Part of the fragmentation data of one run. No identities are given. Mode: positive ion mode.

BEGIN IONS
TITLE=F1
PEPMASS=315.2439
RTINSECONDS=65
135.0111 100
313.2096 100
227.1132 83
260.8394 77
232.0238 76
256.1659 76
238.2997 71
245.0920 70
170.0987 69
254.9319 67
282.0804 67
296.8412 67
298.3170 64
186.1232 63
211.1644 61
270.1431 61
204.1006 60
276.1836 60
152.0562 57
298.6882 57
140.9092 56
160.1217 56
176.1139 56
201.1214 56
246.8050 56
269.7345 56
282.9231 56
296.3101 51
197.1291 50
228.9881 50
256.8971 47
END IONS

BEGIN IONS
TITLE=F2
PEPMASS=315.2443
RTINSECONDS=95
313.2055 100
258.0641 39
195.9464 37
174.9935 36
266.9608 36
151.0324 34
175.9265 33
143.1189 31
238.1276 31
185.1296 30
302.6763 30
185.0565 30
121.0277 29
223.0270 29
239.1973 29
110.9233 28
134.0557 27
196.9726 27
202.0874 27
223.0894 27
241.1120 27
276.1670 27
313.0897 26
135.1152 26
195.1507 24
215.9705 24
313.1563 23
END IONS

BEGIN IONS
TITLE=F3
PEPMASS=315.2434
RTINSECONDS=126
313.2087 100
277.1931 54
157.9714 53
277.1633 50
313.3047 49
256.9181 46
113.0626 44
313.1568 42
142.0641 41
216.0934 41
313.2801 41
159.0711 40
177.0896 40
201.0565 39
242.1637 39
232.1421 38
253.0897 37
138.9558 36
236.0874 36
248.9006 36
268.1977 35
276.8918 35
END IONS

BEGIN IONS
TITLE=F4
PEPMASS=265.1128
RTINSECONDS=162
206.0829 100
247.0865 89
219.0968 47
248.1148 41
197.0730 40
128.0791 38
207.0875 38
228.1216 38
263.1998 38
258.0990 36
182.0831 34
231.0832 34
186.8878 34
236.0657 33
221.0435 32
207.0558 32
95.0838 31
257.1634 30
118.0821 30
159.0107 29
248.1904 29
222.1156 29
205.0794 28
170.0570 27
263.1385 27
101.1151 27
184.0294 27
227.0800 26
191.0230 25
248.0934 25
127.1239 23
END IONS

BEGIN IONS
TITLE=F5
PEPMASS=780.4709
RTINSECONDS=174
712.3604 100
531.1702 93
771.9219 93
575.2383 86
758.4196 81
191.0699 80
315.1951 80
644.8172 76
749.9506 76
771.4112 76
168.1194 74
536.2998 74
750.4084 74
588.7687 73
691.3502 73
414.2418 72
632.3135 72
247.1271 70
298.1796 70
409.2116 70
626.5981 70
758.9348 70
530.1802 69
604.8126 66
528.2715 65
415.9240 64
740.3864 64
753.8951 64
203.1212 62
300.1755 62
395.2067 62
613.3367 62
693.8740 61
708.7535 61
716.8964 61
741.4006 59
END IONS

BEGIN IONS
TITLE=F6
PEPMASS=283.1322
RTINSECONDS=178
211.0567 100
281.1321 66
281.0992 56
281.1764 41
161.9951 34
225.1863 32
79.8797 30
240.0473 28
266.2624 27
133.0877 26
221.7630 26
275.2981 25
198.0351 24
219.0956 24
138.0519 24
141.0910 24
280.9987 24
97.0985 23
209.0130 23
250.9323 23
115.0385 22
213.0768 22
222.1869 22
268.2594 22
163.1519 22
171.9277 21
214.0770 21
244.1677 20
194.1736 20
200.0139 20
266.1325 20
262.9612 19
267.2014 19
277.9619 19
206.0151 19
225.0968 19
END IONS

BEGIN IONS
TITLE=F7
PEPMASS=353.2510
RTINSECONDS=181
218.1702 100
317.1159 66
229.0513 58
237.0677 57
219.1802 53
344.0791 53
265.0625 51
270.0744 51
334.2449 51
233.0724 50
281.0855 50
323.0139 48
294.1120 47
151.1082 46
281.9484 46
307.8628 46
349.6781 45
202.0253 44
309.1838 44
151.1889 43
243.0250 41
294.9520 41
351.2393 41
295.9403 40
197.0676 39
289.2462 39
129.0493 38
309.1208 37
167.0685 36
291.1917 35
END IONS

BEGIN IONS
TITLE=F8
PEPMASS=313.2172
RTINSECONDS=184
311.2687 100
254.0621 85
311.2007 83
211.1325 79
241.0594 79
250.9291 79
292.0478 75
135.1082 73
297.9012 73
141.8198 68
195.9101 66
204.7804 66
207.1131 66
311.1339 66
211.0573 65
108.9956 63
266.0903 62
268.7941 62
76.0311 59
111.0784 59
226.0171 58
296.1867 56
202.9028 55
257.1794 55
282.1037 55
214.8549 54
294.2370 54
54.9629 52
218.1101 52
70.8788 51
128.9927 51
173.0539 49
198.2255 49
END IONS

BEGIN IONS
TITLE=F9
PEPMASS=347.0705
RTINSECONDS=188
246.0006 100
269.0739 34
190.0326 32
247.0032 22
190.0564 16
93.0558 15
218.1396 15
249.0919 15
331.0914 14
319.2737 13
80.9860 13
144.0439 13
174.8304 13
217.7900 13
247.9959 12
94.0680 12
327.0707 12
128.0567 12
344.8323 12
242.1511 12
243.9471 11
247.0957 11
309.8558 11
249.9027 11
230.0128 10
242.0521 10
345.1575 10
281.8598 10
316.0185 10
158.9606 10
235.0822 10
257.0583 10
320.1239 10
303.0573 10
END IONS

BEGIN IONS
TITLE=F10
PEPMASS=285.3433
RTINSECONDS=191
268.2987 100
283.1171 55
244.1676 26
283.1807 25
266.1487 24
265.1045 21
146.0614 21
212.1333 20
247.2426 20
254.0050 20
283.0836 20
131.0823 19
216.1020 19
261.2411 18
212.0673 18
220.9341 18
115.0684 18
123.1138 18
241.1737 18
244.9361 18
270.2279 17
184.0699 17
162.8978 16
230.8947 16
150.1415 16
159.9932 16
183.0702 16
264.0624 16
243.2300 15
200.0718 15
210.0267 15
269.1628 14
185.0743 11
END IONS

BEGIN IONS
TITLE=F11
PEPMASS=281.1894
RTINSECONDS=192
237.1400 100
279.2007 88
171.0638 84
270.0905 84
236.9102 81
279.0937 81
268.9539 79
111.0805 75
199.0634 71
180.1259 69
251.2348 69
258.0785 68
201.0450 66
178.9263 63
202.0477 59
207.0472 59
265.0980 59
109.0994 57
143.0260 57
111.9840 56
180.0619 56
211.0574 56
143.9961 53
172.0711 53
190.0289 53
END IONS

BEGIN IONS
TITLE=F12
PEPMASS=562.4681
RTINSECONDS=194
319.2709 100
266.1516 26
320.2718 16
315.7390 13
282.8928 11
127.1554 10
96.0817 10
135.0041 10
413.0194 10
436.9829 10
545.2566 10
267.1558 9
362.2524 9
384.9349 9
306.2415 9
340.2073 9
368.1190 9
397.2420 9
543.2979 9
232.0691 8
273.1038 8
275.1627 8
292.1531 8
309.1171 8
321.2746 8
283.1672 8
397.1746 8
529.0259 8
284.2195 8
291.1508 8
303.0778 8
189.0784 8
191.0863 8
303.0501 8
372.1496 8
282.1504 7
END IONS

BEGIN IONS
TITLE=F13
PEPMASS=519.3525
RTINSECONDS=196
260.1642 100
261.1662 18
446.5002 14
395.9899 13
498.4884 13
197.8167 13
489.5397 13
222.9912 11
245.0264 11
129.1012 10
310.9949 10
378.9741 10
369.0243 10
434.9391 10
437.2450 10
445.1181 10
80.0879 9
209.9834 9
141.9904 9
216.2658 9
353.2100 9
325.1161 9
479.1406 9
116.9843 8
462.2336 8
262.1671 8
500.9896 8
291.0048 8
414.6707 8
503.2455 8
259.9178 8
353.1053 8
169.8495 8
267.1232 8
281.9633 8
289.0024 8
END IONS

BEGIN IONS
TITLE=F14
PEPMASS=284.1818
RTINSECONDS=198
268.2997 100
175.0652 78
188.0729 55
134.0603 52
174.0552 50
186.0575 49
200.0645 46
172.0737 44
146.0587 42
186.0945 41
253.1323 41
176.0795 35
282.1504 32
242.1046 29
280.8685 28
147.0686 28
185.0862 28
199.0642 28
258.0910 28
97.9709 26
214.0847 26
216.0873 26
265.8955 26
128.9904 26
208.0750 26
210.0353 26
270.0350 26
184.0760 25
225.0877 25
240.0749 25
247.0643 25
223.1130 24
259.0717 24
260.1263 24
51.9893 23
170.0908 23
END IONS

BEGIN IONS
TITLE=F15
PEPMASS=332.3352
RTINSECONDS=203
210.8954 100
298.0899 93
161.8583 90
220.1835 85
173.0407 75
330.2379 75
122.9240 73
168.0805 73
281.1019 73
113.0963 72
271.8886 72
226.2473 70
244.2546 70
246.9892 67
308.0825 67
161.0746 63
270.2818 63
270.8693 63
302.1848 63
309.9431 63
176.0477 62
233.0643 62
170.0907 60
219.0896 60
228.1787 60
265.1854 58
273.1104 58
265.9598 52
END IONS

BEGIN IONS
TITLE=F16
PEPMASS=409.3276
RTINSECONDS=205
181.0190 100
370.2101 97
175.9845 93
403.1766 78
222.1839 74
137.0691 72
325.8018 71
276.3456 69
289.8284 69
245.0795 65
407.1871 65
158.9681 64
356.0389 64
394.2539 64
306.8721 62
195.1367 57
270.9709 56
282.9096 56
295.0817 56
339.9616 54
378.7496 54
294.1221 53
211.1296 51
327.1246 51
332.1239 51
351.1566 51
266.9023 50
389.7750 49
391.1234 49
391.2926 49
END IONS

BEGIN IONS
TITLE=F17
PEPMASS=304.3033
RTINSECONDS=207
256.2625 100
257.2658 28
97.9001 15
225.1386 13
128.1107 13
253.0104 13
110.9569 12
199.9014 12
291.7318 12
174.0552 12
202.1695 12
233.0705 12
219.0868 11
231.1488 11
95.8556 11
206.1294 10
224.2409 10
153.0933 10
248.9287 10
88.0765 10
161.8382 10
194.2124 10
286.9094 10
302.2665 10
284.1794 9
223.1102 8
241.2325 8
302.3580 8
END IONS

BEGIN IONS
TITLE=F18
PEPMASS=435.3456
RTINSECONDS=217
195.0424 100
414.8780 95
188.0814 90
137.0725 88
432.3270 88
333.9869 82
132.0706 80
424.1937 80
187.0731 78
308.1563 77
289.0096 73
299.9276 72
321.2404 72
267.2016 68
128.9545 67
209.0276 67
212.9870 67
404.6645 67
433.2805 67
224.1875 65
258.3232 65
390.9625 65
416.1474 65
423.8045 65
395.9904 63
396.2122 63
415.2874 63
159.0134 62
329.1252 62
296.3274 60
418.3175 60
308.3170 58
END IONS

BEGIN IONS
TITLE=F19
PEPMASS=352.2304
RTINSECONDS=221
311.1499 100
346.9485 63
137.0297 62
161.1351 61
349.1904 60
336.2189 55
239.1324 54
313.8608 54
320.1093 54
329.1642 52
203.0557 51
323.1029 51
128.9497 49
238.0015 46
293.1687 46
295.1942 46
267.8096 45
350.3551 45
350.1801 42
292.1612 40
295.1601 40
350.2331 34
END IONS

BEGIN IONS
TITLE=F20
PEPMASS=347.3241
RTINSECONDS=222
243.2543 100
328.1975 92
297.1493 90
304.2495 90
234.0341 86
183.0885 84
252.7506 84
227.1939 82
287.1247 78
323.2209 76
306.9310 75
193.0438 73
226.1634 73
282.1435 73
123.1049 71
146.0637 69
END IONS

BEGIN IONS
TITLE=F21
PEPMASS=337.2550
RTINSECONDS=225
322.3489 100
242.9259 26
323.3536 26
238.2537 25
240.0783 25
328.9915 23
301.1795 22
143.9628 22
192.1771 22
247.8314 21
306.8309 21
53.0810 20
198.0128 19
240.8094 19
230.1004 18
56.0167 18
95.9200 18
253.0738 18
335.1591 13
END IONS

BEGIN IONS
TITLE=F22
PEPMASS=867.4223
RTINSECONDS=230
453.1665 100
454.1705 32
455.1637 19
311.2618 6
518.9114 5
452.8628 5
447.2155 4
369.0168 4
355.0823 4
456.1306 4
384.0106 3
732.7673 3
403.7841 3
450.4189 3
402.8851 3
455.0222 3
399.7921 3
432.2175 3
657.6625 3
391.6864 3
453.8456 3
420.8195 3
438.1963 3
349.1053 3
453.2799 3
452.2774 3
456.1683 3
692.8409 3
END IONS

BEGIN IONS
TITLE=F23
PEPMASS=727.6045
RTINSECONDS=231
313.3567 100
296.3286 53
437.1980 25
314.3589 16
624.1352 12
365.9428 10
256.8574 10
603.9615 8
590.9383 8
297.0606 8
438.1964 8
220.9224 7
314.3196 7
460.9644 7
195.1090 7
310.0660 7
547.4009 7
594.9207 7
242.2905 7
297.3401 7
333.9685 7
440.1958 6
332.9367 6
455.9759 6
350.8840 5
END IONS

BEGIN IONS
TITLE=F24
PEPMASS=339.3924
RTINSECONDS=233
337.2350 100
322.3444 24
323.3480 11
337.1193 7
246.1242 7
220.9905 7
213.8443 6
321.7958 6
333.9904 6
199.7834 5
254.2494 5
131.0801 5
164.8132 5
237.8577 5
258.0770 5
203.0617 5
241.0318 5
263.2066 5
282.9801 5
202.8661 5
265.1339 5
326.2115 5
279.0778 4
236.9288 4
318.2793 4
307.8455 4
222.9409 4
270.9744 4
278.2707 4
322.2814 4
282.1408 3
END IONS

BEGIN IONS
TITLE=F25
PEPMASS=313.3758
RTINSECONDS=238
296.3305 100
297.3337 19
298.3377 16
106.0840 16
254.2811 13
311.2339 11
252.8238 10
249.1737 10
55.0220 9
149.0596 9
238.1738 9
298.2002 9
272.2926 9
222.9201 8
226.9334 8
170.0961 8
280.7654 8
155.1409 8
197.1487 8
298.3102 8
242.1079 8
211.1037 7
231.1156 7
66.8815 7
254.9510 7
255.0463 7
283.7671 7
242.2829 7
298.0044 7
159.0711 7
251.7557 7
296.8618 7
299.1940 5
END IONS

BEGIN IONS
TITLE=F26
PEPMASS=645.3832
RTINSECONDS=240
354.2261 100
315.1030 89
353.2302 78
143.1072 75
518.1011 73
357.1918 67
500.2930 66
211.1339 63
169.0521 62
603.7422 59
321.1789 58
457.1838 58
465.1135 58
553.0765 58
333.1259 56
432.8801 56
463.1589 54
305.9810 53
354.1835 52
373.2719 52
503.2580 51
402.9695 49
564.2403 49
573.5032 49
206.9904 47
425.0508 47
438.7573 47
499.2865 47
350.9334 46
545.4342 46
355.2365 44
392.4117 44
541.1584 44
320.1861 43
END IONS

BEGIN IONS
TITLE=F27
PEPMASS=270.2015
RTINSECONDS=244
159.0712 100
185.0812 95
184.0773 82
172.0750 51
215.1236 37
196.2475 36
173.0881 35
144.0178 33
212.9812 33
163.8110 30
258.9600 30
172.0088 29
186.0894 29
185.9808 28
252.2864 28
113.9168 27
146.1121 27
160.0765 27
174.8095 27
159.1013 27
188.0677 26
202.9909 26
235.2018 24
239.9828 23
214.1209 22
246.1305 22
109.1037 21
133.0327 21
147.0685 21
198.0927 20
END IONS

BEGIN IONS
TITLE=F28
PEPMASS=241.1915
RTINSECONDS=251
239.1558 100
116.9888 65
97.1006 60
160.9908 60
172.0844 57
139.1130 55
117.9311 53
137.1768 52
200.1070 50
139.0638 48
198.9772 48
60.0741 47
183.0674 47
102.8956 46
169.1245 46
197.2382 46
159.0636 45
213.1700 45
108.9957 42
191.1828 42
180.1316 40
194.8842 40
212.9638 38
204.0634 35
END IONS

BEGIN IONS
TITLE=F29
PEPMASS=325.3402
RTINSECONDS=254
308.2927 100
184.0136 45
267.2707 45
107.9617 43
190.0329 42
286.9165 41
202.9853 40
280.9525 39
215.0683 38
303.0715 38
219.8446 37
236.0571 37
277.1056 37
205.0599 36
309.3027 36
285.2848 35
267.7876 34
111.1163 33
149.1339 32
196.0442 32
284.9215 31
286.2804 30
150.8322 28
323.3613 28
323.2688 21
END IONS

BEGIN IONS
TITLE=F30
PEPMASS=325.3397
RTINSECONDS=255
308.2953 100
285.2781 70
309.2941 43
304.6737 35
260.9361 33
254.2559 30
188.1742 28
263.9142 28
150.1365 26
281.8034 26
286.2847 26
135.1179 25
181.1611 25
264.9656 25
101.9875 25
148.9177 25
251.2983 24
178.2194 23
258.9761 23
309.2366 23
213.1845 22
205.8098 22
153.1279 21
323.0536 20
149.9245 20
210.9276 20
303.2896 20
157.0127 19
282.1484 19
266.2529 18
END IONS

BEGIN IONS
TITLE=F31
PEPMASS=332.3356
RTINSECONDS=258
284.2956 100
313.8861 32
314.3129 31
284.3474 29
252.9726 27
101.9754 25
285.2987 25
290.1641 25
330.2114 25
228.1670 24
260.1139 24
286.2966 23
144.0321 22
329.1871 22
END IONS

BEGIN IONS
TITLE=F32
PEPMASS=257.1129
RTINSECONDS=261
175.0627 100
146.0581 24
189.0840 17
161.9319 16
196.8276 16
124.9397 16
69.9007 15
148.8423 15
188.0741 15
215.8917 15
178.0308 15
157.0550 14
177.1638 14
247.9473 14
167.0711 13
131.8215 13
147.0684 13
171.8548 13
174.0536 13
250.7938 13
251.1121 13
188.9145 12
255.2784 12
186.0523 12
176.0665 12
156.9702 11
202.0863 11
END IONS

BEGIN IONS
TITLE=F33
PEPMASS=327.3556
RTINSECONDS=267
310.3101 100
325.3200 65
311.3100 42
286.2832 31
285.2750 31
234.0316 28
108.1312 26
153.1698 25
287.2872 24
179.1742 23
271.0139 22
233.9342 22
225.1030 21
226.0772 21
202.9597 20
139.8673 19
109.1349 18
114.0613 18
256.2607 18
114.0868 17
312.3174 17
308.1389 15
325.1949 15
176.1537 15
151.0106 15
283.9684 15
308.2939 15
END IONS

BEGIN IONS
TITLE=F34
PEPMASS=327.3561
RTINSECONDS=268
310.3096 100
311.3132 28
256.2644 10
287.1288 7
325.3205 7
239.2422 6
308.2925 6
312.3108 6
180.0808 5
286.2841 5
240.2387 5
285.2750 5
204.1946 4
174.8990 4
311.0691 4
323.9338 4
117.1093 4
301.1832 4
109.0986 4
300.1965 4
315.2518 4
194.2043 4
325.2014 4
313.3374 4
315.7112 4
301.2833 4
135.1130 3
194.2486 3
218.7456 3
309.2944 3
309.6788 3
113.1325 3
123.1162 3
138.9441 3
279.1544 3
325.2709 3
END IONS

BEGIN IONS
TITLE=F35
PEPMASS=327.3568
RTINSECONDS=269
310.3110 100
311.3129 19
256.2629 7
325.3159 5
312.3156 3
285.2763 3
109.1007 3
END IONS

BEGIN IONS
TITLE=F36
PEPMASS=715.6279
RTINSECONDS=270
389.2585 100
391.2598 36
390.2617 18
420.9425 10
392.2538 8
627.3958 8
197.0343 7
135.0020 7
288.2086 7
659.1029 7
222.9857 7
322.3423 7
128.9523 7
460.1921 7
692.8427 7
412.9191 7
635.4249 7
393.2727 6
515.1255 6
575.3677 6
597.9241 6
389.3632 6
577.5125 6
309.3696 6
350.3112 6
387.2657 6
549.4749 6
300.1931 6
304.9482 6
351.3547 6
110.9759 6
281.1395 6
370.6779 6
298.7436 6
315.1883 6
439.8958 5
END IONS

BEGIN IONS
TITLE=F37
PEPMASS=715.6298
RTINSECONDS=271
389.2572 100
390.2590 33
391.2554 30
135.0020 13
168.0111 12
390.3147 11
374.2640 10
294.8872 10
387.2459 10
390.1604 10
304.6840 9
367.9439 9
350.3222 9
576.5468 9
371.2539 9
589.1408 9
563.4463 9
94.0141 8
599.3452 8
427.9102 7
594.0139 7
607.9387 7
349.3138 7
599.0189 7
575.5535 7
659.1332 7
370.8347 7
362.9311 6
391.0963 6
576.9147 6
577.5121 6
611.1906 6
392.2621 5
END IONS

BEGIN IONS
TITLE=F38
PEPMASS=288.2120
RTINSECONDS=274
175.0636 100
188.0719 61
286.1799 51
186.0554 31
176.0704 28
147.0612 22
177.0394 18
136.0837 17
60.9345 15
202.8747 15
216.9073 15
162.0586 15
146.0564 14
213.1641 14
265.1275 14
174.0575 14
170.0936 13
265.0109 13
161.0471 13
281.2058 13
205.1994 12
214.0818 12
255.8828 12
268.1783 12
254.7637 11
175.8976 11
203.0901 11
286.1387 11
220.9285 11
242.1080 11
273.2160 11
286.3168 11
159.0686 10
183.8165 10
283.2313 10
END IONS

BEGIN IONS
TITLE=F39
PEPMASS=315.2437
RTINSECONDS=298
313.3564 100
296.3318 70
313.2050 23
313.3258 22
192.7733 20
297.3379 20
216.0144 20
201.9857 19
295.2255 19
153.1278 18
271.9348 18
299.2663 17
175.0609 17
296.2114 17
198.0940 17
213.1001 17
272.8773 17
153.9858 16
134.9996 16
147.9722 16
201.1158 16
159.0686 15
186.0513 15
186.0824 15
256.1342 15
165.9851 14
241.2944 14
258.0994 14
74.0030 14
160.0261 14
190.9435 14
172.0738 13
276.9513 13
313.1711 13
147.1553 13
149.1046 13
END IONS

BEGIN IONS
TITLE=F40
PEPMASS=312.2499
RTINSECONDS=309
310.2150 100
296.3315 89
159.0698 36
198.1080 32
146.0664 28
238.9451 27
242.2782 27
254.1003 27
190.8610 25
236.9564 25
253.9291 25
304.8576 24
160.0774 23
186.1245 23
197.0816 23
296.1183 23
97.0966 23
228.1459 23
273.8839 23
184.0728 22
229.0754 22
109.0517 22
155.0889 22
183.0619 22
271.9184 22
310.1432 22
297.8979 21
237.1310 20
295.0545 20
END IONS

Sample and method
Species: Pseudomonas
Instrument: maXis
Study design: Pseudomonas isolates from human cystic fibrosis lungs were cultured and extracted with ethyl acetate or methanol for metabolomics. Controls are solvent or medium blanks. The design compares extraction solvents across isolates.
Preparation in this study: Bacterial cultures extracted with ethyl acetate or methanol; LC-MS on a maXis qTOF.
Extract: methanol
Study: Pseudomonas Isolates HumanLung CF
